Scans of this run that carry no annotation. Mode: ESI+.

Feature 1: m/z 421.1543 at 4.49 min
```text
(421.154,100)
(419.249,22)
(419.212,10)
(180.994,6)
(121.104,3)
(152.997,3)
(269.182,3)
(149.062,3)
(305.142,3)
(107.089,3)
(265.149,3)
(145.103,2)
(333.094,2)
(163.078,2)
(173.121,2)
(91.057,2)
(229.144,2)
(418.240,2)
```

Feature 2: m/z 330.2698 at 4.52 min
```text
(149.062,100)
(158.157,26)
(105.036,24)
(150.066,7)
(106.037,2)
(156.177,2)
(81.071,2)
(109.104,2)
```

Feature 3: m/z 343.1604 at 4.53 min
```text
(105.035,100)
(163.078,95)
(164.082,11)
(215.026,10)
(163.114,7)
(149.098,5)
(261.103,5)
(105.071,5)
(153.094,5)
(106.040,5)
(123.083,5)
(135.119,5)
(133.105,4)
(121.103,4)
(107.089,4)
(197.017,4)
(119.087,4)
(258.110,4)
```

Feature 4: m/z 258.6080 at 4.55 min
```text
(105.036,100)
(215.027,54)
(163.078,34)
(197.016,31)
(179.005,21)
(106.039,11)
(160.995,10)
(216.030,5)
(164.081,4)
(95.051,4)
(77.040,3)
(229.041,3)
(233.036,3)
(211.030,2)
(133.019,2)
(209.073,2)
```

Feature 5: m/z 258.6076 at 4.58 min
```text
(105.035,100)
(215.027,47)
(163.077,36)
(197.015,31)
(179.006,15)
(160.993,6)
(95.052,6)
(106.039,6)
(216.029,5)
(233.037,5)
(211.031,4)
(115.008,3)
(198.019,3)
(77.040,3)
(164.082,3)
(133.020,3)
(123.048,3)
(191.063,3)
```

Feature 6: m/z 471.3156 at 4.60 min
```text
(261.115,100)
(371.226,27)
(471.315,27)
(233.083,24)
(202.110,15)
(262.115,15)
(324.222,12)
(123.118,9)
(215.027,8)
(372.231,7)
(162.078,7)
(163.078,7)
(125.098,6)
(233.119,6)
(147.119,5)
(107.089,5)
(97.103,4)
(145.106,4)
```

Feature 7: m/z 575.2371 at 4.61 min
```text
(337.111,100)
(261.115,65)
(338.115,24)
(262.118,10)
(339.115,3)
(335.187,2)
```

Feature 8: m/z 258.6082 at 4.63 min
```text
(215.027,100)
(105.036,92)
(197.016,67)
(179.005,34)
(163.079,26)
(160.994,16)
(216.031,10)
(106.039,9)
(233.036,7)
(198.019,5)
(95.051,5)
(191.063,4)
(131.004,4)
(164.083,4)
(207.057,4)
(133.020,4)
(77.041,4)
(149.015,3)
```

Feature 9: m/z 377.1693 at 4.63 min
```text
(258.107,100)
(215.026,71)
(295.091,53)
(197.016,38)
(313.102,34)
(197.087,26)
(105.036,23)
(179.005,22)
(206.093,14)
(191.062,12)
(209.072,11)
(277.080,10)
(296.096,9)
(160.995,9)
(145.073,9)
(255.059,7)
(216.030,7)
(259.109,6)
```

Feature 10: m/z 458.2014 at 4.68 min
```text
(309.092,100)
(327.102,43)
(440.192,28)
(291.081,28)
(281.097,19)
(299.109,19)
(310.096,18)
(458.201,11)
(255.082,11)
(412.197,9)
(328.107,8)
(227.086,8)
(265.065,8)
(263.087,7)
(251.086,7)
(441.191,7)
(237.072,6)
(387.213,6)
```

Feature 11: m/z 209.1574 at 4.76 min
```text
(105.036,100)
(193.079,41)
(149.063,37)
(169.078,37)
(95.050,9)
(167.063,9)
(77.040,7)
(91.054,5)
(185.074,5)
(119.090,5)
(193.039,4)
(125.094,4)
(93.074,4)
(149.101,4)
```

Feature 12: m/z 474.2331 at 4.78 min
```text
(281.155,100)
(194.121,84)
(291.139,72)
(261.115,42)
(282.158,24)
(263.084,22)
(125.048,18)
(168.069,17)
(195.123,15)
(233.084,13)
(225.092,11)
(179.086,11)
(281.098,10)
(235.145,10)
(140.074,10)
(292.141,9)
(253.158,9)
(267.161,9)
```

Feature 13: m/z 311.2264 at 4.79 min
```text
(149.062,100)
(105.035,39)
(309.208,35)
(85.031,13)
(309.257,8)
(107.088,8)
(165.094,8)
(95.088,7)
(137.097,7)
(93.071,5)
(105.071,5)
(215.024,5)
(139.079,5)
(135.121,5)
(123.080,5)
(245.071,5)
(131.087,4)
(145.105,4)
```

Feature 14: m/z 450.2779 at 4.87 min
```text
(227.132,100)
(245.142,56)
(189.116,42)
(125.098,36)
(415.240,30)
(171.104,21)
(397.229,18)
(97.103,14)
(228.135,12)
(246.147,7)
(153.094,6)
(416.244,5)
(143.109,5)
(263.086,4)
(126.102,4)
(107.089,4)
(190.120,4)
(135.082,4)
```

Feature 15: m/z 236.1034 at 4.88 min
```text
(227.063,100)
(105.037,74)
(189.048,62)
(171.035,33)
(207.057,30)
(153.026,25)
(201.047,23)
(209.052,23)
(149.015,14)
(175.029,11)
(215.061,11)
(167.026,10)
(163.080,10)
(199.067,9)
(97.104,9)
(217.079,9)
(197.056,8)
(228.066,8)
```

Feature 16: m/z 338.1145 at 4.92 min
```text
(338.115,100)
(336.192,35)
(151.116,35)
(215.027,33)
(153.094,30)
(336.236,30)
(178.127,28)
(133.102,26)
(179.006,26)
(318.223,24)
(179.110,23)
(285.104,23)
(109.068,22)
(121.066,22)
(109.106,22)
(105.036,21)
(207.102,21)
(121.106,21)
```

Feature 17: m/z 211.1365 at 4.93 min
```text
(105.035,100)
(149.062,45)
(95.050,14)
(119.089,10)
(106.041,10)
(77.040,10)
(83.051,9)
(105.071,8)
(81.073,8)
(91.055,7)
(131.089,6)
(79.057,5)
(81.034,4)
(107.088,4)
(157.105,3)
(119.063,3)
(150.068,3)
```

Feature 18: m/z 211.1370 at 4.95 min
```text
(105.036,100)
(149.063,47)
(95.051,12)
(106.038,10)
(77.041,7)
(83.052,6)
(91.057,6)
(150.065,6)
(79.055,5)
(81.035,5)
(131.089,5)
(147.120,4)
(84.961,4)
(201.048,4)
(93.073,4)
(81.071,4)
(129.071,3)
```

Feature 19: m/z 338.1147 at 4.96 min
```text
(338.115,100)
(318.252,55)
(336.261,45)
(149.099,35)
(135.085,32)
(81.072,31)
(153.096,29)
(105.035,29)
(336.193,27)
(85.028,26)
(163.078,23)
(97.067,22)
(107.086,21)
(151.113,21)
(319.243,20)
(151.077,19)
(335.197,19)
(123.084,19)
```

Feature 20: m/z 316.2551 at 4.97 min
```text
(149.063,100)
(85.031,68)
(105.036,36)
(316.255,21)
(150.066,11)
(144.105,9)
(257.179,9)
(155.147,5)
(86.035,4)
(106.040,2)
```

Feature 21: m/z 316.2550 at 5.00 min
```text
(149.063,100)
(85.031,40)
(105.036,38)
(150.067,11)
(316.256,10)
(144.104,6)
(106.039,4)
(257.180,3)
(155.146,3)
```

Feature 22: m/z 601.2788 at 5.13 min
```text
(299.145,100)
(300.149,24)
(365.144,11)
(285.129,9)
(303.143,6)
(261.117,5)
(271.151,3)
(301.153,2)
(337.109,2)
(243.119,2)
(599.309,2)
(401.221,2)
(301.132,2)
```

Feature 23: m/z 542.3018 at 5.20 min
```text
(162.115,100)
(337.110,27)
(483.226,15)
(163.118,14)
(539.285,10)
(153.094,9)
(233.082,9)
(149.062,7)
(143.110,7)
(305.174,7)
(165.131,7)
(381.195,7)
(137.095,7)
(333.212,7)
(339.178,7)
(127.116,7)
(261.111,6)
(149.100,6)
```

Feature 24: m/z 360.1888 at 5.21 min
```text
(163.079,100)
(105.035,57)
(164.081,11)
(133.104,8)
(155.108,7)
(151.114,7)
(106.041,6)
(125.098,6)
(109.102,6)
(111.084,5)
(163.116,5)
(141.095,5)
(189.128,5)
(215.028,4)
(119.087,4)
(179.109,4)
(93.074,4)
(135.084,4)
```

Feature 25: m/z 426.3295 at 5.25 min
```text
(355.271,100)
(356.273,34)
(147.120,12)
(213.168,12)
(197.158,11)
(125.099,10)
(105.072,9)
(337.257,8)
(180.992,8)
(373.290,8)
(159.118,7)
(245.157,7)
(113.061,7)
(127.115,7)
(273.191,6)
(241.200,6)
(161.137,6)
(99.047,6)
```

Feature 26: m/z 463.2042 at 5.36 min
```text
(463.204,100)
(347.119,16)
(461.297,12)
(461.264,11)
(149.065,7)
(348.122,7)
(233.082,6)
(107.089,6)
(241.148,5)
(191.148,4)
(443.277,4)
(263.089,4)
(460.338,4)
(163.115,4)
(119.088,4)
(153.095,3)
(97.106,3)
(135.082,3)
```

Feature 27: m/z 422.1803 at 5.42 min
```text
(263.087,100)
(281.098,36)
(309.094,29)
(264.090,16)
(282.101,7)
(291.083,7)
(422.181,7)
(310.098,6)
(206.088,5)
(419.248,4)
(235.092,3)
(376.177,2)
```

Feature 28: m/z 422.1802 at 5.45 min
```text
(263.087,100)
(309.094,30)
(281.100,29)
(264.090,16)
(419.253,15)
(419.220,8)
(180.994,8)
(422.180,7)
(282.100,6)
(291.080,6)
(310.098,4)
(420.261,4)
(153.000,4)
(207.095,4)
(206.089,3)
(163.116,3)
(376.173,3)
(245.079,3)
```

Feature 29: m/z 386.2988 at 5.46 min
```text
(386.299,100)
(95.088,68)
(109.103,58)
(183.178,32)
(165.167,30)
(123.119,20)
(144.105,19)
(81.073,16)
(83.088,12)
(85.031,7)
(97.103,6)
(96.091,5)
(110.108,5)
(327.224,5)
(184.182,4)
(67.057,4)
(166.171,3)
(145.053,3)
```

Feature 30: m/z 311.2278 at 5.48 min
```text
(149.063,100)
(105.037,44)
(107.089,10)
(109.104,10)
(119.089,9)
(145.105,8)
(91.057,8)
(135.117,8)
(121.105,8)
(275.207,8)
(109.067,8)
(131.089,7)
(147.119,7)
(93.073,7)
(161.100,6)
(95.052,6)
(81.073,6)
(79.058,6)
```

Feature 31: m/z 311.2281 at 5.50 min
```text
(149.063,100)
(105.036,38)
(95.088,11)
(95.053,10)
(93.074,8)
(119.088,8)
(135.120,8)
(109.105,7)
(139.115,7)
(107.089,6)
(105.073,6)
(145.104,5)
(123.120,5)
(123.084,5)
(147.118,5)
(81.072,5)
(121.067,5)
(163.116,5)
```

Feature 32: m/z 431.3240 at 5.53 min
```text
(133.067,100)
(413.315,22)
(134.072,11)
(414.317,7)
(107.088,5)
(429.291,5)
(145.106,5)
(151.078,5)
(255.218,4)
(133.105,3)
(171.120,3)
(227.184,3)
(367.304,3)
(111.047,3)
(279.128,3)
(297.141,3)
(149.136,3)
(253.198,3)
```

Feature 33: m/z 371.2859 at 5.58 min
```text
(371.284,100)
(369.270,12)
(149.063,8)
(361.230,5)
(147.047,5)
(105.035,5)
(109.105,5)
(81.073,5)
(351.190,5)
(301.174,4)
(105.073,4)
(145.104,4)
(133.103,4)
(147.124,4)
(229.149,3)
(119.088,3)
(137.099,3)
(229.084,3)
```

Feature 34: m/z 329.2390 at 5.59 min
```text
(149.063,100)
(105.036,20)
(265.221,10)
(327.259,8)
(95.088,8)
(109.104,5)
(119.089,5)
(139.078,4)
(125.098,4)
(133.103,4)
(247.211,4)
(150.067,4)
(151.117,4)
(229.201,3)
(107.089,3)
(163.116,3)
(93.073,3)
(131.088,3)
```

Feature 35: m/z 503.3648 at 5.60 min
```text
(503.367,100)
(501.353,7)
(501.303,4)
(191.111,3)
(261.119,2)
(125.100,2)
(263.170,2)
(151.077,2)
(265.185,1)
(161.135,1)
(107.088,1)
(151.118,1)
(141.092,1)
(109.108,1)
(137.098,1)
(275.170,1)
(183.106,1)
(353.214,1)
```

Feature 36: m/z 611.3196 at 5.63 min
```text
(611.319,100)
(423.207,17)
(437.224,11)
(211.100,5)
(424.215,4)
(609.337,3)
(227.134,3)
(438.230,3)
(213.116,2)
(189.119,2)
(337.112,2)
(197.081,2)
(401.224,2)
(267.162,2)
(171.107,1)
(415.242,1)
(125.100,1)
(608.399,1)
```

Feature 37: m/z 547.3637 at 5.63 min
```text
(337.111,100)
(545.365,71)
(387.244,48)
(189.116,44)
(125.099,40)
(227.132,37)
(245.144,24)
(233.084,24)
(338.114,23)
(143.110,23)
(369.238,22)
(335.226,21)
(97.103,18)
(171.104,17)
(217.148,15)
(359.253,13)
(153.094,12)
(277.183,11)
```

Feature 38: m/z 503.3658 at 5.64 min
```text
(503.366,100)
(501.346,13)
(194.122,12)
(501.299,10)
(485.302,3)
(109.104,2)
(387.223,2)
(501.248,2)
(261.117,2)
(353.215,2)
(195.126,2)
(125.100,2)
(123.083,2)
(307.209,2)
(500.284,2)
(369.199,2)
(167.109,2)
(279.125,2)
```

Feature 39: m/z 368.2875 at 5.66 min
```text
(85.031,100)
(368.288,46)
(144.105,22)
(189.169,11)
(133.104,11)
(123.119,10)
(109.103,9)
(207.178,8)
(81.072,8)
(147.121,8)
(95.088,7)
(93.073,7)
(86.035,7)
(151.113,6)
(366.143,6)
(105.071,5)
(107.088,5)
(121.103,5)
```

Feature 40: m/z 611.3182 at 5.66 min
```text
(611.319,100)
(423.208,25)
(437.221,10)
(211.098,6)
(609.341,6)
(424.210,5)
(227.131,4)
(337.112,3)
(401.227,3)
(438.226,2)
(338.116,2)
(228.139,2)
(197.080,2)
(189.118,2)
(97.102,2)
(365.147,2)
(89.062,2)
(279.240,2)
```

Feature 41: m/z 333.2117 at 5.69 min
```text
(149.063,100)
(105.036,27)
(150.066,11)
(333.213,4)
(106.038,4)
(107.087,2)
(125.099,2)
(197.017,2)
```

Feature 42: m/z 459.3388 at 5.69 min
```text
(459.338,100)
(457.324,13)
(457.276,3)
(135.120,3)
(385.201,3)
(109.103,2)
(95.086,2)
(133.102,2)
(149.101,2)
(399.164,2)
(173.134,2)
(233.123,2)
(197.018,2)
(293.214,2)
(435.189,1)
(281.126,1)
(227.135,1)
(191.112,1)
```

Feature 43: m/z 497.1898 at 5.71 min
```text
(497.190,100)
(233.083,26)
(381.104,22)
(277.076,12)
(89.062,7)
(129.054,6)
(133.090,5)
(495.304,4)
(177.115,4)
(283.180,4)
(97.104,3)
(494.294,3)
(382.102,3)
(95.088,3)
(149.099,2)
(261.112,2)
(109.105,2)
(495.267,2)
```

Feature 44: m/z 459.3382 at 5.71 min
```text
(459.340,100)
(457.325,21)
(133.087,2)
(95.089,2)
(233.078,2)
(161.099,2)
(135.119,2)
(441.328,2)
(145.103,2)
(119.093,2)
(125.097,2)
(151.079,2)
(439.289,2)
(149.103,1)
(157.100,1)
(189.132,1)
(207.107,1)
(247.098,1)
```

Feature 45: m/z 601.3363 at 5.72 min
```text
(598.341,100)
(599.347,35)
(227.133,34)
(410.232,17)
(365.144,14)
(413.223,12)
(123.083,12)
(583.326,11)
(189.117,10)
(125.099,10)
(409.227,10)
(601.341,10)
(438.226,6)
(211.100,6)
(597.340,6)
(397.238,6)
(228.137,5)
(261.115,5)
```

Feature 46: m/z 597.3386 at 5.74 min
```text
(597.340,100)
(409.229,19)
(595.361,14)
(437.226,8)
(410.230,5)
(211.098,4)
(387.250,4)
(189.115,4)
(227.132,3)
(125.099,2)
(171.106,2)
(371.218,2)
(438.228,2)
(337.110,2)
(183.100,2)
(594.349,1)
(595.279,1)
(107.087,1)
```

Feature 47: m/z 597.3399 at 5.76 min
```text
(597.340,100)
(595.359,44)
(409.230,20)
(437.224,9)
(594.349,7)
(211.101,7)
(189.115,6)
(227.131,5)
(371.215,5)
(410.231,5)
(125.101,5)
(283.155,4)
(351.222,4)
(337.116,4)
(594.427,4)
(353.205,4)
(387.247,4)
(338.116,4)
```

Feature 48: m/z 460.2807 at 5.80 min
```text
(119.088,100)
(135.083,51)
(457.323,35)
(120.093,11)
(458.325,9)
(107.087,9)
(105.073,8)
(136.086,8)
(458.294,8)
(125.097,5)
(111.046,5)
(247.089,5)
(127.114,4)
(263.082,4)
(85.029,4)
(415.224,4)
(155.109,4)
(245.144,4)
```

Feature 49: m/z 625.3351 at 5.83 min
```text
(625.335,100)
(622.044,87)
(437.225,27)
(623.046,24)
(540.018,9)
(211.099,8)
(438.228,6)
(227.133,5)
(477.998,5)
(558.030,4)
(415.243,2)
(393.977,2)
(189.115,2)
(455.996,2)
(125.099,2)
(541.022,2)
(476.010,2)
```

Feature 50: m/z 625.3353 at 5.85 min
```text
(622.044,100)
(625.335,69)
(623.047,24)
(437.225,19)
(540.018,12)
(211.098,5)
(438.229,5)
(477.999,5)
(558.030,4)
(227.133,3)
(476.004,3)
(393.982,3)
(455.999,3)
(279.238,2)
```

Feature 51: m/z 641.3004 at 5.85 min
```text
(641.302,100)
(453.191,80)
(227.133,62)
(471.203,47)
(335.227,31)
(263.087,22)
(337.113,21)
(454.193,17)
(245.077,16)
(295.234,15)
(415.174,15)
(639.369,14)
(149.063,14)
(324.151,13)
(331.198,13)
(301.102,10)
(472.209,10)
(293.219,10)
```

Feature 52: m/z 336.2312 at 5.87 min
```text
(336.230,100)
(149.063,88)
(294.249,66)
(105.036,58)
(215.028,46)
(179.007,35)
(259.178,32)
(247.090,31)
(263.086,31)
(203.064,29)
(246.113,28)
(149.103,26)
(245.073,24)
(93.072,24)
(145.102,22)
(119.087,22)
(243.096,22)
(229.079,21)
```

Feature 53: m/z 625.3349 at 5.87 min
```text
(622.045,100)
(623.048,25)
(625.334,13)
(540.020,11)
(478.002,4)
(558.031,3)
(437.228,3)
(476.003,2)
(455.997,2)
(393.978,2)
```

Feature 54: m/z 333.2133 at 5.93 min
```text
(149.063,100)
(105.036,24)
(150.066,12)
(333.211,11)
(247.091,4)
(81.073,4)
(331.197,4)
(95.088,3)
(215.027,2)
(217.081,2)
(109.105,2)
```

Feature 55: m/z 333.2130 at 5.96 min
```text
(149.063,100)
(105.036,27)
(150.066,13)
(333.212,9)
(331.196,4)
(247.090,4)
(197.014,3)
(229.080,3)
```

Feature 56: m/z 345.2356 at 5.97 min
```text
(163.079,100)
(105.037,96)
(137.100,45)
(95.088,35)
(119.088,25)
(109.104,24)
(123.085,19)
(164.083,16)
(155.110,13)
(125.098,11)
(187.104,9)
(165.092,9)
(151.082,9)
(183.104,8)
(106.039,8)
(201.118,7)
(83.091,6)
(147.118,6)
```

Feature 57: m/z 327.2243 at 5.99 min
```text
(149.063,100)
(105.036,62)
(95.088,16)
(109.104,11)
(199.050,9)
(105.071,8)
(225.067,8)
(207.055,7)
(155.109,6)
(181.036,6)
(150.067,6)
(107.086,5)
(303.078,5)
(135.085,5)
(163.118,5)
(147.121,5)
(285.070,4)
(106.042,4)
```

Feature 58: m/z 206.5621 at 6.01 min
```text
(105.037,100)
(197.016,64)
(179.006,50)
(95.050,16)
(160.994,14)
(106.043,10)
(150.988,10)
(117.007,7)
(77.041,7)
(147.082,5)
```

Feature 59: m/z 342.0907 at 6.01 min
```text
(105.037,100)
(149.063,68)
(283.033,20)
(239.005,18)
(212.988,16)
(150.987,16)
(163.080,13)
(195.015,11)
(106.039,8)
(169.000,7)
(95.052,7)
(231.000,7)
(150.067,6)
(265.017,5)
(77.042,4)
(220.994,4)
(284.036,4)
(95.088,4)
```

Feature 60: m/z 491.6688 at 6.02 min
```text
(334.105,100)
(149.063,61)
(105.036,39)
(475.119,28)
(371.089,13)
(335.107,12)
(215.027,11)
(389.101,9)
(285.071,9)
(476.122,8)
(197.017,7)
(267.060,7)
(150.067,6)
(179.006,4)
(345.073,4)
(106.039,3)
(273.084,3)
(372.093,3)
```

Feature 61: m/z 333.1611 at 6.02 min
```text
(149.063,100)
(105.036,32)
(150.067,11)
(215.028,8)
(197.017,5)
(179.006,3)
(106.040,3)
```

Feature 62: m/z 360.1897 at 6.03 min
```text
(149.063,100)
(105.036,35)
(201.153,18)
(217.148,13)
(150.067,10)
(127.115,8)
(163.080,7)
(107.089,5)
(125.099,5)
(343.259,4)
(106.040,4)
(202.156,4)
(145.105,4)
(79.056,3)
(97.105,3)
(135.121,3)
(123.081,3)
(109.104,3)
```

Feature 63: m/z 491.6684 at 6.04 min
```text
(334.105,100)
(149.063,62)
(105.036,40)
(475.119,29)
(371.089,13)
(335.107,12)
(215.028,11)
(389.100,9)
(285.072,9)
(476.123,8)
(150.066,7)
(197.017,7)
(267.061,7)
(106.040,4)
(179.006,4)
(345.074,3)
(273.085,3)
(372.093,2)
```

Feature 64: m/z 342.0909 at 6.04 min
```text
(105.036,100)
(149.063,59)
(283.033,23)
(239.006,21)
(212.990,17)
(150.988,16)
(163.079,14)
(195.014,10)
(106.040,9)
(150.065,6)
(168.998,6)
(231.000,5)
(95.052,5)
(177.002,4)
(220.995,4)
(194.980,4)
(77.041,4)
(265.022,3)
```

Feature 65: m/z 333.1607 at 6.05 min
```text
(149.063,100)
(105.036,35)
(215.028,11)
(150.067,11)
(197.017,7)
(179.006,3)
(106.040,3)
```

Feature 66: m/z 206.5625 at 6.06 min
```text
(105.036,100)
(197.017,67)
(179.006,65)
(95.052,28)
(160.997,19)
(77.041,12)
(150.988,9)
(106.049,7)
(117.004,7)
(165.997,6)
(168.999,5)
(180.009,5)
(198.021,4)
```

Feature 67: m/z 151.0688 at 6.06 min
```text
(105.038,100)
(95.052,34)
(77.041,25)
(149.064,16)
(106.041,15)
(96.055,3)
(78.045,3)
```

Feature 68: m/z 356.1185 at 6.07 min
```text
(149.063,100)
(105.036,47)
(215.029,12)
(197.016,7)
(209.158,5)
(311.086,4)
(179.009,4)
(150.067,4)
(267.059,3)
(285.072,3)
(291.239,3)
(319.239,2)
(107.089,2)
```

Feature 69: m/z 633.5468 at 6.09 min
```text
(281.255,100)
(299.266,67)
(263.244,52)
(149.063,44)
(245.233,33)
(282.259,19)
(155.147,15)
(300.269,13)
(111.120,13)
(253.259,13)
(97.104,12)
(165.131,11)
(264.247,10)
(179.148,10)
(141.131,9)
(155.111,8)
(151.116,8)
(193.163,8)
```

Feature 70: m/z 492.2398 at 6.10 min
```text
(373.236,100)
(149.063,62)
(334.105,53)
(105.037,42)
(355.224,41)
(184.077,25)
(391.248,25)
(326.172,20)
(335.179,16)
(374.238,16)
(475.118,15)
(285.072,11)
(337.213,11)
(389.100,10)
(336.251,9)
(267.062,8)
(371.088,8)
(356.227,8)
```

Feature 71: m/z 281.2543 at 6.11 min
```text
(95.088,100)
(81.072,81)
(133.104,62)
(109.104,49)
(107.089,43)
(119.088,42)
(147.121,41)
(105.073,33)
(93.073,30)
(121.105,30)
(83.088,27)
(123.121,26)
(135.120,25)
(97.104,23)
(161.136,23)
(91.056,21)
(69.072,21)
(79.057,20)
```

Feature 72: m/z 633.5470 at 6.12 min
```text
(281.254,100)
(299.266,75)
(263.243,51)
(149.063,42)
(245.233,37)
(337.113,21)
(282.258,18)
(300.269,16)
(155.147,15)
(279.239,15)
(97.104,15)
(111.120,14)
(179.147,13)
(253.259,13)
(141.132,12)
(165.130,11)
(151.115,10)
(155.111,9)
```

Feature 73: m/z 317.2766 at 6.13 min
```text
(149.063,100)
(105.036,40)
(150.067,12)
(95.088,4)
(109.104,3)
(81.073,3)
(106.040,3)
(83.088,3)
(107.088,2)
(133.104,2)
```

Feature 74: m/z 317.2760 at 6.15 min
```text
(149.063,100)
(105.036,38)
(150.067,12)
(106.040,3)
(95.088,3)
```

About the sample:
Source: Homo sapiens
Instrument: maXis
Preparation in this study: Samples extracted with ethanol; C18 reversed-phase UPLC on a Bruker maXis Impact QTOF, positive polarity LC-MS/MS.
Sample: clinical group: healthy late preterm infant; method: C18 RP-UPLC maXis Impact positive mode; material: feces
Accession: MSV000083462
